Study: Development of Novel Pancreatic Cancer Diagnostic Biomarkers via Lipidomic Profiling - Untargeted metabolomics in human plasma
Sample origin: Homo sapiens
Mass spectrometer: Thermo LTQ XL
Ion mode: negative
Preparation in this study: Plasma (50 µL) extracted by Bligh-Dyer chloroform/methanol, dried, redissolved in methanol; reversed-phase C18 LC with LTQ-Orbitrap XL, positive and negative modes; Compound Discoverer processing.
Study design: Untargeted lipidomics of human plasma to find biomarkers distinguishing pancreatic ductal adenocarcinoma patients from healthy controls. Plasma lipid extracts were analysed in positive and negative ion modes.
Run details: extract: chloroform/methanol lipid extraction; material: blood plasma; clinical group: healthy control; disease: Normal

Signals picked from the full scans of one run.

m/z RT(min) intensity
271.2 8.35 1.6e4
159.0 8.37 2.5e4
293.2 8.37 1.6e4
750.5 8.43 5.5e4
856.6 8.52 5.5e4
239.1 8.52 1.9e4
187.1 8.56 3.2e4
131.1 8.59 2.2e4
113.0 8.61 3.5e5
344.0 8.61 2.9e4
159.0 8.61 2.9e4
138.0 8.61 2.7e4
215.2 8.61 1.9e4
257.2 8.61 1.8e4
790.6 8.61 1.7e4
293.2 8.61 1.6e4
157.0 8.61 1.5e4
726.5 8.66 3.5e4
187.1 8.68 3.4e4
181.0 8.70 3.4e4
103.0 8.70 2.1e4
249.0 8.70 1.8e4
271.2 8.70 1.5e4
840.6 8.75 1.8e4
803.6 8.82 9.1e4
829.6 8.86 4.3e4
215.2 8.91 1.0e4
129.0 8.95 2.1e4
111.0 8.95 2.0e4
806.6 8.95 1.4e4
832.6 9.00 6.6e4
855.7 9.15 6.3e4
638.6 9.22 3.1e4
159.1 9.39 3.3e4
215.2 9.39 2.5e4
271.2 9.39 1.9e4
229.2 9.40 2.9e4
293.2 9.43 2.0e4
145.1 9.45 3.4e4
664.6 9.46 3.6e4
344.0 9.46 3.1e4
131.1 9.46 2.3e4
139.0 9.46 2.1e4
690.6 9.49 3.8e4
817.6 9.58 4.3e4
91.0 9.72 2.1e4
271.2 9.72 1.5e4
684.6 9.74 1.7e4
293.2 9.75 1.7e4
843.7 9.85 5.8e4
131.1 9.85 1.9e4
239.1 9.85 1.5e4
139.0 9.94 1.7e4
652.6 9.96 1.9e4
175.0 10.03 3.9e4
187.1 10.06 4.4e4
249.0 10.08 8.9e4
201.1 10.08 3.8e4
257.2 10.08 2.5e4
131.1 10.08 2.3e4
181.0 10.10 9.7e4
173.1 10.10 8.0e4
113.0 10.11 6.1e5
103.0 10.11 6.7e4
130.0 10.11 5.1e4
316.9 10.11 3.4e4
157.0 10.11 3.1e4
243.2 10.11 2.4e4
105.0 10.11 2.4e4
239.0 10.11 2.4e4
293.2 10.11 2.3e4
678.6 10.25 1.9e4
831.7 10.30 7.5e4
857.7 10.42 9.3e4
91.0 10.42 3.5e4
115.1 10.43 1.1e4
243.2 10.60 1.2e4
131.1 10.63 1.6e4
139.0 10.64 1.4e4
157.0 10.71 1.6e4
666.6 10.82 9.8e4
656.6 10.84 2.8e4
692.6 10.85 7.9e4
693.6 10.89 4.2e4
682.6 10.89 2.7e4
683.6 10.89 2.4e4
105.0 11.00 2.7e4
91.0 11.01 3.9e4
201.1 11.01 3.1e4
159.1 11.01 2.8e4
229.2 11.01 2.8e4
215.2 11.01 2.3e4
138.0 11.01 2.2e4
130.0 11.04 5.9e4
316.9 11.11 3.8e4
238.9 11.13 3.2e4
227.0 11.13 2.6e4
242.9 11.13 2.4e4
682.6 11.16 3.9e4
692.6 11.23 7.1e4
91.0 11.34 3.0e4
139.0 11.34 1.6e4
845.7 11.36 6.6e4
215.2 11.49 1.9e4
243.2 11.56 2.2e4
157.0 11.57 3.1e4
159.1 11.57 2.6e4
138.0 11.57 2.2e4
139.0 11.57 2.2e4
249.0 11.84 1.6e5
680.6 11.84 9.1e4
670.6 11.84 6.9e4
175.0 11.84 6.8e4
316.9 11.84 6.5e4
697.6 11.84 2.8e4
181.0 11.89 1.5e5
238.9 11.89 4.9e4
105.0 11.89 3.7e4
227.0 11.89 3.6e4
242.9 11.89 3.3e4
306.9 11.89 2.7e4
103.0 11.90 1.1e5
130.0 11.92 8.5e4
170.9 11.94 2.8e4
215.2 12.21 2.5e4
243.2 12.23 2.4e4
145.1 12.24 3.1e4
229.2 12.24 3.1e4
257.2 12.24 2.3e4
239.1 12.45 1.7e4
859.7 12.46 8.4e4
694.6 12.49 2.2e4
91.0 12.50 2.3e4
131.1 12.50 1.7e4
159.1 12.61 2.9e4
138.0 12.61 2.3e4
201.1 12.64 3.4e4
293.2 12.64 2.1e4
215.2 12.68 2.3e4
257.2 12.71 2.1e4
157.0 12.76 2.5e4
170.9 12.87 2.8e4
306.9 12.87 2.8e4
694.6 13.00 1.4e5
684.6 13.03 9.9e4
711.6 13.04 4.3e4
306.9 13.15 2.8e4
344.0 13.15 2.7e4
157.0 13.16 2.7e4
201.1 13.42 2.8e4
229.2 13.42 2.6e4
145.1 13.49 2.8e4
229.2 14.02 2.5e4
119.9 14.02 2.4e4
187.1 14.04 3.7e4
157.0 14.26 2.2e4
157.0 14.38 2.1e4
139.0 14.61 2.6e4
229.2 14.72 2.2e4
384.9 14.86 2.2e4
229.2 14.96 2.3e4
130.9 15.09 3.0e4
145.1 15.24 2.4e4
130.0 15.51 1.5e5
147.0 15.51 4.3e4
119.9 15.51 3.1e4
310.9 15.68 1.4e4
384.9 15.84 2.6e4
119.9 15.98 2.8e4
145.1 15.98 2.4e4
384.9 16.08 2.5e4
139.0 16.29 2.6e4
229.2 16.42 2.5e4
201.1 16.60 2.9e4
130.9 16.61 4.0e4
139.0 16.99 3.9e4
119.9 17.05 7.2e4
147.0 17.12 1.3e5
344.0 17.14 3.3e4
105.0 17.30 7.7e4
170.9 17.31 6.0e4
316.9 17.36 1.6e5
238.9 17.36 1.1e5
306.9 17.36 7.3e4
249.0 17.42 3.5e5
295.0 17.43 1.3e5
310.9 17.43 1.2e5
362.9 17.43 8.5e4
378.9 17.43 7.1e4
159.0 17.50 6.3e5
227.0 17.50 3.1e5
273.0 17.50 1.3e5
216.9 17.50 1.0e5
288.9 17.50 2.4e5
148.9 17.50 1.4e5
304.9 17.50 1.3e5
191.9 17.55 7.4e4
232.9 17.58 1.2e5
166.9 17.58 7.4e4
62.0 17.82 7.3e4
147.0 17.83 1.7e5
119.9 17.83 1.1e5
344.0 17.83 9.6e4
97.0 17.91 7.7e4
89.0 18.08 6.5e4
205.0 18.19 6.6e4
91.0 18.24 4.7e5
89.0 18.47 9.6e4
97.0 18.47 8.0e4
91.0 18.53 6.6e5
91.0 18.63 5.4e5
97.0 18.63 8.3e4
173.1 18.69 5.0e4
91.0 18.83 1.6e6
91.0 18.92 1.5e6
91.0 19.27 1.4e6
232.9 19.27 8.8e4
157.0 19.30 5.7e4
205.0 19.30 4.6e4
91.0 19.34 1.4e6
157.0 19.52 6.2e4
173.1 19.66 6.2e4
91.0 19.72 8.6e5
91.0 19.92 8.5e5
